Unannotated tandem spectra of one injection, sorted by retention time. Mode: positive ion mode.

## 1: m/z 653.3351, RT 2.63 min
ion 133.088: 1
ion 328.982: 1
ion 330.981: 1
ion 340.975: 1
ion 358.993: 1
ion 650.309: 1
ion 653.335: 100

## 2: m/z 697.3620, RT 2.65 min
ion 133.085: 1
ion 177.109: 1
ion 265.166: 1
ion 622.031: 1
ion 697.362: 100

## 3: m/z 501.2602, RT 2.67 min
ion 89.060: 4
ion 102.091: 5
ion 110.070: 2
ion 111.045: 2
ion 123.116: 2
ion 129.054: 2
ion 133.087: 6
ion 137.061: 3
ion 151.040: 2
ion 155.071: 4
ion 261.130: 2
ion 305.156: 3
ion 349.184: 3
ion 476.741: 3
ion 498.249: 17
ion 498.752: 15
ion 499.256: 4
ion 501.258: 100

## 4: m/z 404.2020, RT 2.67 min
ion 89.062: 1
ion 99.045: 2
ion 131.002: 2
ion 207.066: 1
ion 230.080: 1
ion 233.066: 3
ion 252.073: 1
ion 304.140: 2
ion 321.091: 1
ion 349.182: 2
ion 379.691: 2
ion 391.197: 2
ion 401.192: 6
ion 401.700: 2
ion 402.191: 2
ion 402.702: 2
ion 404.201: 100

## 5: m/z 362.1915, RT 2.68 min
ion 80.055: 45
ion 89.060: 100
ion 133.085: 70
ion 145.048: 49
ion 147.043: 59
ion 149.019: 44
ion 151.038: 55
ion 167.069: 33
ion 202.108: 45
ion 204.102: 33
ion 339.223: 37
ion 360.216: 31

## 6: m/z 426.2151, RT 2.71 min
ion 89.059: 7
ion 99.043: 10
ion 133.085: 6
ion 147.044: 7
ion 174.069: 7
ion 180.101: 15
ion 183.088: 7
ion 219.125: 7
ion 233.074: 9
ion 280.169: 6
ion 303.145: 7
ion 325.059: 6
ion 423.199: 9
ion 424.137: 6
ion 426.216: 100

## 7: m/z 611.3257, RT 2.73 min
ion 87.045: 1
ion 89.060: 2
ion 133.086: 2
ion 155.071: 1
ion 177.112: 1
ion 261.131: 1
ion 305.159: 1
ion 344.170: 1
ion 349.184: 1
ion 393.210: 1
ion 437.235: 1
ion 481.262: 1
ion 586.805: 1
ion 608.316: 13
ion 608.818: 8
ion 609.319: 4
ion 609.819: 1
ion 611.325: 100

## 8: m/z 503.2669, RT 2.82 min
ion 87.046: 6
ion 89.057: 7
ion 111.044: 8
ion 140.069: 21
ion 151.038: 15
ion 180.103: 8
ion 181.047: 10
ion 189.046: 8
ion 233.070: 7
ion 277.094: 9
ion 349.185: 11
ion 393.212: 8
ion 437.234: 19
ion 438.238: 13
ion 481.261: 22
ion 501.260: 27
ion 501.594: 19
ion 503.264: 100

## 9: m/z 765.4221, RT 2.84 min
ion 89.060: 16
ion 133.087: 16
ion 177.111: 9
ion 274.089: 6
ion 305.156: 5
ion 393.208: 9
ion 437.234: 6
ion 743.048: 6
ion 743.396: 5
ion 744.077: 20
ion 744.409: 9
ion 744.741: 7
ion 748.387: 6
ion 749.728: 5
ion 762.414: 11
ion 762.907: 8
ion 763.410: 6
ion 765.416: 100

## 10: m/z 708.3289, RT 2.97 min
ion 137.058: 7
ion 147.043: 18
ion 151.039: 22
ion 368.146: 5
ion 396.181: 100
ion 397.185: 27
ion 398.194: 4
ion 410.192: 4
ion 467.257: 39
ion 468.259: 16
ion 469.262: 3
ion 611.271: 8
ion 612.295: 5
ion 613.292: 70
ion 614.293: 27
ion 615.294: 6
ion 706.308: 4
ion 708.326: 96

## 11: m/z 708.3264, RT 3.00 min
ion 151.039: 51
ion 339.119: 7
ion 379.114: 14
ion 396.180: 10
ion 410.191: 13
ion 467.257: 7
ion 468.257: 9
ion 469.262: 6
ion 581.304: 6
ion 593.330: 9
ion 611.275: 9
ion 613.290: 100
ion 614.293: 41
ion 615.299: 9
ion 705.380: 7
ion 706.303: 8
ion 706.382: 7
ion 708.328: 11

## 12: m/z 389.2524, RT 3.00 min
ion 131.049: 12
ion 135.043: 15
ion 150.067: 59
ion 151.039: 88
ion 151.075: 22
ion 152.042: 9
ion 161.059: 14
ion 163.075: 16
ion 178.063: 50
ion 181.087: 19
ion 270.088: 8
ion 271.096: 9
ion 284.103: 14
ion 285.111: 13
ion 313.106: 14
ion 327.124: 11
ion 355.118: 11
ion 389.251: 100

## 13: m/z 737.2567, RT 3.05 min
ion 151.038: 5
ion 204.101: 6
ion 379.115: 91
ion 380.120: 17
ion 381.131: 100
ion 382.133: 26
ion 383.135: 4
ion 395.110: 39
ion 396.110: 8
ion 409.165: 3
ion 735.242: 6
ion 737.254: 4

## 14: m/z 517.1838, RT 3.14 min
ion 151.040: 17
ion 179.978: 6
ion 208.090: 10
ion 374.206: 8
ion 515.140: 5
ion 517.184: 100

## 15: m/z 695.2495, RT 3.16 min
ion 137.060: 24
ion 151.039: 100
ion 152.042: 9
ion 175.076: 4
ion 193.050: 6
ion 211.061: 6
ion 259.098: 13
ion 277.087: 6
ion 307.095: 5
ion 309.111: 11
ion 321.114: 6
ion 325.105: 4
ion 339.124: 5
ion 471.143: 14
ion 472.148: 4
ion 481.162: 5
ion 483.182: 5
ion 499.174: 4

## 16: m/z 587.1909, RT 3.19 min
ion 137.059: 26
ion 151.039: 100
ion 175.041: 6
ion 189.054: 7
ion 199.039: 9
ion 231.065: 23
ion 233.078: 10
ion 257.079: 11
ion 259.097: 6
ion 297.112: 20
ion 321.112: 8
ion 391.121: 5
ion 429.129: 11
ion 447.148: 7
ion 464.218: 11
ion 466.233: 12
ion 553.188: 6
ion 558.014: 11

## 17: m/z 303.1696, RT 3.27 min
ion 124.074: 9
ion 148.076: 8
ion 166.085: 9
ion 180.101: 5
ion 213.102: 4
ion 214.109: 8
ion 215.118: 15
ion 215.151: 4
ion 226.120: 4
ion 227.120: 4
ion 228.123: 11
ion 229.132: 8
ion 230.140: 12
ion 231.145: 5
ion 243.148: 100
ion 244.152: 16
ion 274.131: 4
ion 303.169: 26

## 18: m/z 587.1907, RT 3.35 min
ion 151.039: 100
ion 152.042: 8
ion 195.082: 5
ion 223.077: 3
ion 227.108: 4
ion 240.080: 3
ion 255.101: 24
ion 256.104: 5
ion 283.096: 31
ion 284.100: 7
ion 407.150: 18
ion 408.153: 5
ion 558.020: 4
ion 584.161: 3

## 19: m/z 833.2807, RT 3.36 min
ion 137.061: 4
ion 151.039: 100
ion 152.042: 9
ion 153.053: 16
ion 259.097: 4
ion 325.105: 4
ion 339.125: 4
ion 681.234: 28
ion 682.241: 8

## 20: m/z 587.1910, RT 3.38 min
ion 151.039: 100
ion 152.042: 11
ion 195.082: 3
ion 227.106: 3
ion 255.102: 17
ion 256.110: 4
ion 283.098: 23
ion 389.138: 3
ion 407.148: 9
ion 558.016: 6

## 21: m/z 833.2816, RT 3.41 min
ion 151.039: 100
ion 152.043: 9
ion 153.054: 9
ion 259.096: 5
ion 325.109: 3
ion 497.166: 4
ion 663.221: 4
ion 681.232: 19
ion 682.235: 10
ion 813.253: 6
ion 831.260: 3

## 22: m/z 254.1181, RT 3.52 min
ion 131.003: 5
ion 131.084: 6
ion 147.984: 7
ion 182.060: 6
ion 184.079: 5
ion 204.081: 4
ion 210.054: 6
ion 211.062: 8
ion 222.092: 43
ion 224.072: 100
ion 225.072: 16
ion 237.114: 18
ion 239.095: 22
ion 254.119: 36

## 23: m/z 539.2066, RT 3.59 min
ion 137.060: 86
ion 151.039: 100
ion 163.075: 11
ion 175.076: 39
ion 187.076: 18
ion 191.070: 61
ion 201.092: 17
ion 303.100: 14
ion 307.096: 19
ion 317.117: 47
ion 318.122: 11
ion 321.112: 54
ion 322.116: 11
ion 333.113: 40
ion 335.127: 31
ion 347.128: 37
ion 349.143: 26
ion 359.128: 16

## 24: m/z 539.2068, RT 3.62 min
ion 137.060: 76
ion 151.039: 100
ion 175.075: 34
ion 187.074: 11
ion 191.070: 56
ion 201.091: 13
ion 303.100: 12
ion 307.096: 19
ion 315.102: 10
ion 317.118: 36
ion 318.121: 12
ion 321.112: 44
ion 322.118: 11
ion 333.112: 33
ion 335.128: 23
ion 347.128: 33
ion 349.143: 23
ion 359.127: 18

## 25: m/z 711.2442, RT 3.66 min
ion 137.060: 7
ion 151.039: 84
ion 152.043: 10
ion 297.114: 3
ion 357.111: 3
ion 367.152: 100
ion 368.156: 23
ion 369.157: 4
ion 385.107: 5
ion 481.165: 6
ion 562.294: 6

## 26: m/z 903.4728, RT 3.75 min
ion 137.059: 1
ion 138.059: 1
ion 151.039: 5
ion 152.042: 1
ion 186.078: 1
ion 463.150: 1
ion 622.024: 1
ion 680.798: 1
ion 901.454: 1
ion 903.472: 100

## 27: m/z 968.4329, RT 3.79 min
ion 147.044: 8
ion 396.182: 21
ion 397.188: 7
ion 410.195: 4
ion 465.240: 7
ion 613.293: 5
ion 670.349: 4
ion 816.389: 4
ion 820.382: 8
ion 821.388: 3
ion 822.396: 100
ion 823.397: 58
ion 824.405: 15
ion 825.399: 4
ion 968.431: 17

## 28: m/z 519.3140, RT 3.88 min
ion 137.059: 6
ion 142.939: 45
ion 151.040: 18
ion 365.132: 5
ion 395.228: 40
ion 396.232: 8
ion 413.236: 85
ion 414.243: 23
ion 415.235: 6
ion 417.227: 5
ion 431.247: 100
ion 432.252: 27
ion 433.244: 8
ion 449.257: 43
ion 450.259: 14
ion 467.268: 5
ion 468.117: 5
ion 519.313: 71

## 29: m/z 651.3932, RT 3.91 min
ion 137.060: 5
ion 151.076: 4
ion 177.089: 2
ion 203.105: 4
ion 217.123: 3
ion 277.082: 2
ion 309.112: 2
ion 321.111: 2
ion 339.160: 2
ion 649.280: 2
ion 651.392: 100

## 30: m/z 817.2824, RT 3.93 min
ion 137.060: 9
ion 151.039: 97
ion 152.041: 14
ion 153.055: 100
ion 154.058: 11
ion 259.097: 14
ion 311.089: 14
ion 327.089: 18
ion 339.121: 11
ion 351.125: 8
ion 497.159: 25
ion 498.166: 14
ion 499.175: 28
ion 500.179: 11
ion 662.210: 11
ion 663.223: 11
ion 664.231: 9
ion 665.236: 16

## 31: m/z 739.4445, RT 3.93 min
ion 147.045: 4
ion 151.039: 36
ion 415.292: 6
ion 737.259: 10
ion 739.446: 100

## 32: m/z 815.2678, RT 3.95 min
ion 137.058: 9
ion 151.039: 100
ion 153.054: 67
ion 154.059: 9
ion 259.099: 13
ion 301.109: 17
ion 311.094: 12
ion 327.086: 21
ion 328.091: 10
ion 351.122: 10
ion 363.121: 8
ion 497.159: 40
ion 498.175: 12
ion 499.175: 16
ion 538.166: 8
ion 539.169: 16
ion 662.219: 29
ion 663.218: 19

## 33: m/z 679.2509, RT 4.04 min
ion 137.059: 36
ion 151.039: 100
ion 152.043: 11
ion 153.055: 14
ion 259.097: 17
ion 297.108: 14
ion 325.106: 12
ion 337.106: 12
ion 339.124: 23
ion 351.122: 13
ion 363.125: 12
ion 364.125: 12
ion 365.135: 14
ion 509.196: 15
ion 526.193: 14
ion 527.205: 25
ion 677.240: 19
ion 679.248: 21

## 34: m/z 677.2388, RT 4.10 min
ion 137.060: 39
ion 151.039: 100
ion 187.077: 8
ion 293.082: 40
ion 294.085: 9
ion 319.096: 32
ion 323.127: 18
ion 325.109: 54
ion 326.108: 14
ion 351.122: 28
ion 363.121: 8
ion 375.125: 9
ion 389.137: 9
ion 437.188: 12
ion 499.168: 9
ion 526.197: 50
ion 527.202: 14
ion 677.235: 31

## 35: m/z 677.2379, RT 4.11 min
ion 137.060: 44
ion 151.039: 100
ion 152.044: 9
ion 265.087: 9
ion 293.080: 47
ion 294.090: 10
ion 297.111: 11
ion 319.096: 26
ion 323.124: 14
ion 325.107: 53
ion 326.112: 13
ion 337.143: 20
ion 351.121: 17
ion 364.131: 13
ion 471.143: 9
ion 526.197: 19
ion 527.205: 15
ion 677.234: 26

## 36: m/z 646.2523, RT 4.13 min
ion 137.060: 36
ion 175.075: 27
ion 177.090: 10
ion 187.075: 50
ion 201.092: 50
ion 202.094: 11
ion 265.086: 14
ion 297.112: 100
ion 298.116: 22
ion 299.125: 15
ion 303.101: 18
ion 309.111: 11
ion 317.116: 15
ion 321.112: 27
ion 333.111: 26
ion 335.126: 33
ion 347.126: 21
ion 521.196: 20

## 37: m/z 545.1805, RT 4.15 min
ion 123.039: 7
ion 137.061: 13
ion 151.040: 100
ion 152.041: 7
ion 159.079: 6
ion 221.114: 6
ion 326.121: 7
ion 340.146: 6
ion 349.107: 7
ion 364.128: 18
ion 365.132: 12
ion 385.142: 8
ion 391.132: 7
ion 403.147: 7
ion 411.218: 8
ion 509.188: 7
ion 543.159: 7
ion 545.174: 11

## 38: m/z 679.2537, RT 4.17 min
ion 137.060: 64
ion 151.039: 84
ion 153.055: 21
ion 191.070: 16
ion 293.082: 15
ion 297.113: 27
ion 325.107: 22
ion 339.122: 14
ion 351.126: 12
ion 351.157: 34
ion 363.123: 17
ion 364.131: 100
ion 365.135: 28
ion 526.198: 30
ion 527.206: 46
ion 528.209: 18
ion 677.237: 15
ion 679.252: 20

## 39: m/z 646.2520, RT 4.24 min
ion 137.060: 34
ion 175.076: 13
ion 187.075: 50
ion 201.090: 44
ion 265.088: 7
ion 297.113: 100
ion 298.116: 23
ion 299.126: 17
ion 303.102: 9
ion 321.114: 22
ion 323.127: 10
ion 333.112: 33
ion 334.117: 8
ion 335.127: 21
ion 347.127: 13
ion 361.144: 7
ion 507.178: 6
ion 521.194: 17

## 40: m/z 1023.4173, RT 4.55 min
ion 137.061: 21
ion 151.039: 100
ion 152.043: 11
ion 189.088: 6
ion 205.117: 8
ion 259.100: 8
ion 337.143: 6
ion 363.154: 8
ion 391.118: 7
ion 497.161: 49
ion 498.166: 15
ion 527.160: 6
ion 663.229: 5
ion 681.231: 6
ion 689.237: 8
ion 690.255: 6
ion 871.372: 9
ion 872.389: 8

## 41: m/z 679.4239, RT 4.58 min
ion 137.059: 6
ion 151.039: 23
ion 151.075: 7
ion 165.055: 4
ion 173.094: 3
ion 259.098: 3
ion 293.081: 4
ion 294.091: 4
ion 311.126: 4
ion 321.077: 12
ion 326.117: 4
ion 353.099: 14
ion 364.132: 6
ion 526.204: 4
ion 679.423: 100

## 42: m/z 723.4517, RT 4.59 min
ion 137.058: 6
ion 151.039: 12
ion 721.259: 4
ion 723.448: 100

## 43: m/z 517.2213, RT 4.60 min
ion 133.102: 5
ion 142.938: 100
ion 144.935: 12
ion 184.069: 5
ion 397.276: 14
ion 515.374: 7

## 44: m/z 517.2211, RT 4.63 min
ion 104.107: 13
ion 136.062: 4
ion 142.939: 100
ion 184.073: 50
ion 397.275: 7
ion 517.218: 5

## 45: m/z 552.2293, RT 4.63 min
ion 136.922: 8
ion 175.150: 7
ion 395.229: 84
ion 396.231: 26
ion 413.239: 83
ion 414.240: 20
ion 431.244: 19
ion 432.247: 11
ion 493.192: 80
ion 494.198: 34
ion 495.192: 17
ion 511.205: 100
ion 512.205: 37
ion 514.205: 7
ion 529.210: 44
ion 530.220: 11
ion 531.213: 9
ion 547.226: 17

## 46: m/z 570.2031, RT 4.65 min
ion 161.131: 8
ion 395.225: 10
ion 409.176: 9
ion 410.198: 9
ion 411.195: 100
ion 412.196: 34
ion 413.197: 77
ion 414.199: 16
ion 415.198: 26
ion 416.198: 7
ion 429.208: 38
ion 430.214: 8
ion 431.203: 10
ion 493.194: 10
ion 509.160: 18
ion 511.199: 9
ion 527.180: 15
ion 529.180: 11

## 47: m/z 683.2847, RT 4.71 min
ion 136.046: 6
ion 137.062: 7
ion 142.939: 7
ion 151.040: 14
ion 151.074: 7
ion 175.112: 10
ion 176.117: 5
ion 191.105: 8
ion 205.125: 12
ion 279.143: 6
ion 308.104: 6
ion 311.165: 11
ion 321.077: 100
ion 322.080: 24
ion 323.128: 5
ion 353.103: 33
ion 354.099: 11

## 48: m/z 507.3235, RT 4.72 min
ion 126.091: 4
ion 137.062: 3
ion 151.073: 3
ion 168.099: 3
ion 171.082: 4
ion 184.074: 4
ion 203.108: 8
ion 219.173: 5
ion 299.134: 4
ion 327.157: 3
ion 383.251: 22
ion 384.253: 100
ion 385.252: 18
ion 395.226: 11
ion 413.241: 10
ion 431.250: 4
ion 493.183: 5
ion 507.324: 6

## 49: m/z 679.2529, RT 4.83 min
ion 137.057: 4
ion 151.038: 22
ion 201.092: 4
ion 202.097: 3
ion 275.108: 6
ion 293.116: 7
ion 307.129: 4
ion 310.116: 8
ion 325.142: 100
ion 326.148: 22
ion 327.150: 3
ion 339.124: 4
ion 371.130: 4
ion 379.158: 8
ion 459.146: 5
ion 527.203: 5
ion 679.253: 7

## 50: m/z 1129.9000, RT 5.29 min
ion 195.139: 4
ion 323.274: 4
ion 341.285: 13
ion 342.288: 3
ion 359.295: 100
ion 360.298: 26
ion 361.300: 4

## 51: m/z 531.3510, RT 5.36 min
ion 156.076: 2
ion 219.176: 13
ion 220.178: 4
ion 441.061: 2
ion 529.249: 8
ion 531.351: 100

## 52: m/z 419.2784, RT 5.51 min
ion 129.052: 5
ion 173.131: 2
ion 277.068: 11
ion 293.136: 5
ion 357.237: 2
ion 375.180: 4
ion 393.196: 5
ion 417.229: 3
ion 419.277: 100

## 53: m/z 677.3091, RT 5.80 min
ion 159.044: 24
ion 203.102: 4
ion 213.090: 11
ion 214.096: 5
ion 349.142: 53
ion 350.146: 8
ion 351.156: 100
ion 352.159: 26
ion 353.160: 4
ion 675.296: 6
ion 677.311: 66

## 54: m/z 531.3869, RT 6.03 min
ion 376.180: 2
ion 531.386: 100

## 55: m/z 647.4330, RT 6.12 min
ion 285.813: 2
ion 302.207: 2
ion 303.191: 2
ion 333.153: 2
ion 347.197: 16
ion 348.198: 5
ion 644.008: 3
ion 647.434: 100

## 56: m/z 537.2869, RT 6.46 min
ion 184.890: 4
ion 437.279: 9
ion 465.306: 5
ion 497.284: 7
ion 509.288: 39
ion 510.292: 17
ion 511.302: 7
ion 522.269: 4
ion 537.285: 100

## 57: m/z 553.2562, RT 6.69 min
ion 419.179: 4
ion 550.630: 39
ion 551.634: 22
ion 553.255: 100

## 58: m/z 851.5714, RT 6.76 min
ion 283.264: 2
ion 807.998: 1
ion 851.570: 100

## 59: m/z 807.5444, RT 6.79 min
ion 133.083: 1
ion 283.264: 1
ion 659.284: 3
ion 660.299: 1
ion 727.194: 1
ion 728.203: 1
ion 729.210: 1
ion 805.552: 1
ion 807.544: 100

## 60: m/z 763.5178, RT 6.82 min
ion 124.087: 1
ion 283.264: 1
ion 285.263: 1
ion 355.269: 1
ion 721.260: 2
ion 722.254: 1
ion 739.267: 2
ion 763.517: 100

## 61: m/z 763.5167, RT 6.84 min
ion 184.075: 3
ion 464.286: 6
ion 609.741: 3
ion 763.516: 100

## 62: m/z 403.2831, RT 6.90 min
ion 109.065: 9
ion 115.963: 16
ion 117.960: 10
ion 119.956: 6
ion 120.080: 7
ion 121.063: 7
ion 131.977: 6
ion 137.059: 100
ion 138.064: 10
ion 151.075: 14
ion 163.074: 16
ion 177.091: 31
ion 178.094: 5
ion 191.108: 11
ion 375.958: 4
ion 403.282: 16

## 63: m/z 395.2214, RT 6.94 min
ion 116.973: 46
ion 126.968: 26
ion 142.999: 29
ion 145.016: 33
ion 155.012: 31
ion 156.981: 30
ion 158.995: 60
ion 170.995: 84
ion 173.011: 88
ion 174.990: 100
ion 176.987: 27
ion 184.986: 66
ion 185.010: 61
ion 187.027: 30
ion 189.004: 59
ion 199.002: 54
ion 199.025: 36
ion 313.168: 63

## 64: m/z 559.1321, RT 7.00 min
ion 184.891: 6
ion 223.065: 5
ion 225.041: 3
ion 225.068: 2
ion 301.210: 4
ion 357.071: 3
ion 559.131: 100

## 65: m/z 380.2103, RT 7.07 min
ion 130.999: 28
ion 143.002: 32
ion 153.019: 23
ion 167.014: 22
ion 167.035: 29
ion 170.995: 68
ion 172.990: 31
ion 174.990: 54
ion 181.054: 28
ion 184.984: 21
ion 185.011: 100
ion 187.006: 41
ion 189.005: 80
ion 195.069: 26
ion 199.000: 63
ion 199.026: 47
ion 213.018: 24
ion 213.043: 28

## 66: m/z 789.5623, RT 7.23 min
ion 80.948: 3
ion 88.866: 5
ion 148.004: 5
ion 284.814: 3
ion 395.255: 3
ion 397.265: 5
ion 486.270: 5
ion 771.543: 5
ion 787.468: 4
ion 787.546: 34
ion 789.568: 100

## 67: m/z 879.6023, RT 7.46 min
ion 877.589: 2
ion 879.601: 100

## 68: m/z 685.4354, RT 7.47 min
ion 184.887: 4
ion 685.437: 100

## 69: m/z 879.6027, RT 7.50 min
ion 311.294: 4
ion 877.599: 3
ion 879.601: 100

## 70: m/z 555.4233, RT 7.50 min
ion 184.888: 6
ion 552.632: 13
ion 555.424: 100

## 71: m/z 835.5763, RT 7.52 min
ion 184.076: 2
ion 833.558: 7
ion 835.577: 100

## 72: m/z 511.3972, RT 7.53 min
ion 155.010: 10
ion 179.106: 5
ion 283.265: 6
ion 511.394: 100

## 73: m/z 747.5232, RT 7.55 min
ion 747.523: 100

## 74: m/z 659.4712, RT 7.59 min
ion 136.064: 1
ion 439.209: 2
ion 440.207: 1
ion 495.267: 6
ion 496.273: 1
ion 551.333: 5
ion 552.339: 1
ion 607.388: 3
ion 608.394: 1
ion 659.471: 100
